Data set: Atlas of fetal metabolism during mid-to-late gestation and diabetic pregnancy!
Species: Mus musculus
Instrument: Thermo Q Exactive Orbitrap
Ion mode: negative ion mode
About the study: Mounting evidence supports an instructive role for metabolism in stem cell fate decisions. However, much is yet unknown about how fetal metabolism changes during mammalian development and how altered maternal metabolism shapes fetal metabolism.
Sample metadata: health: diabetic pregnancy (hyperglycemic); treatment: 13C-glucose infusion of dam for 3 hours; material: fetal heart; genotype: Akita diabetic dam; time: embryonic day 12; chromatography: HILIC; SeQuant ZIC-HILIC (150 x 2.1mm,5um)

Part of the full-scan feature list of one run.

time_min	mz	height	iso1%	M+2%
8.19	132.0329	9.0e4	-	-
8.19	321.0863	7.2e4	-	-
8.19	329.0593	6.8e4	-	-
8.19	243.0976	6.8e4	-	-
8.19	397.1285	6.1e4	-	-
8.19	191.0257	5.3e4	-	-
8.19	283.0973	4.7e4	-	-
8.19	448.1321	4.5e4	-	-
8.19	290.0587	3.7e4	-	-
8.19	209.0078	3.6e4	-	-
8.19	147.0336	3.2e4	-	-
8.19	129.0219	2.0e4	-	-
8.19	246.9607	1.9e4	-	-
8.25	154.0107	1.7e5	-	-
8.25	343.1166	8.7e4	30	-
8.25	346.0380	7.1e4	-	-
8.25	190.9881	7.0e4	-	-
8.25	620.1356	6.4e4	-	-
8.25	364.0487	6.1e4	-	-
8.25	147.0078	5.0e4	-	-
8.25	147.0223	5.0e4	-	-
8.25	155.0139	4.8e4	-	-
8.25	284.0379	3.9e4	-	-
8.25	306.0496	3.8e4	-	-
8.25	129.0010	3.5e4	-	-
8.25	474.1446	3.0e4	-	-
8.25	129.0126	2.7e4	-	-
8.25	191.0302	2.6e4	-	-
8.25	208.9945	2.5e4	-	-
8.25	156.0175	2.3e4	-	-
8.25	187.9866	2.1e4	-	-
8.25	426.1603	2.0e4	-	-
8.25	211.0003	2.0e4	-	-
8.25	371.0454	1.5e4	-	-
8.25	308.0978	1.5e4	-	-
8.30	85.0280	2.2e5	-	-
8.30	558.0622	1.7e5	17	-
8.30	304.0600	1.4e5	-	-
8.30	304.0432	1.2e5	-	-
8.30	428.0252	9.1e4	-	-
8.30	83.0123	7.1e4	-	-
8.30	208.0453	4.7e4	-	-
8.30	326.0247	4.0e4	-	-
8.30	194.0032	2.7e4	-	-
8.30	260.0226	2.6e4	-	-
8.30	264.0400	2.6e4	-	-
8.30	354.0712	2.2e4	-	-
8.30	152.0702	1.4e4	-	-
8.30	91.0489	1.3e4	-	-
8.30	125.0229	1.3e4	-	-
8.35	122.0232	1.9e5	-	-
8.35	174.0152	1.9e5	-	-
8.35	99.0072	1.5e5	-	-
8.35	280.1029	1.2e5	-	-
8.35	274.1037	1.1e5	-	-
8.35	337.0402	7.8e4	-	-
8.35	355.0508	7.0e4	-	-
8.35	496.0860	6.3e4	-	-
8.35	192.9869	4.8e4	-	-
8.35	514.0962	4.0e4	-	-
8.35	533.1337	3.6e4	-	-
8.35	402.1061	3.4e4	-	-
8.35	551.1446	3.2e4	-	-
8.35	441.0484	3.0e4	-	-
8.35	343.0182	2.8e4	-	-
8.35	405.0271	2.4e4	-	-
8.35	549.0983	2.3e4	-	-
8.35	190.9814	2.2e4	-	-
8.35	129.0131	2.1e4	-	-
8.35	186.0392	1.7e4	-	-
8.35	387.0774	1.6e4	-	-
8.35	230.9852	1.6e4	-	-
8.35	294.9922	1.5e4	-	-
8.41	291.0115	1.8e5	-	-
8.41	273.0010	1.6e5	-	-
8.41	152.9790	6.1e4	-	-
8.41	203.0661	6.0e4	-	-
8.41	409.0417	5.3e4	-	-
8.41	213.0005	4.9e4	-	-
8.41	366.0421	4.5e4	-	-
8.41	423.0388	3.5e4	-	-
8.41	293.0116	2.9e4	-	-
8.41	420.1171	2.5e4	-	-
8.41	192.9717	1.9e4	-	-
8.46	119.0241	1.6e5	-	-
8.46	182.9378	8.0e4	-	-
8.46	182.9547	7.5e4	-	-
8.46	427.0519	6.5e4	-	-
8.46	190.9918	6.2e4	-	-
8.46	229.0820	5.5e4	-	-
8.46	112.0388	4.8e4	-	-
8.46	147.0101	4.8e4	-	-
8.46	393.0933	3.3e4	-	-
8.46	129.0030	3.1e4	-	-
8.46	424.0362	3.0e4	-	-
8.46	208.9983	2.9e4	-	-
8.46	307.0062	2.8e4	-	-
8.46	176.0427	2.1e4	-	-
8.46	269.2115	1.5e4	-	-
8.52	192.0167	2.3e5	-	-
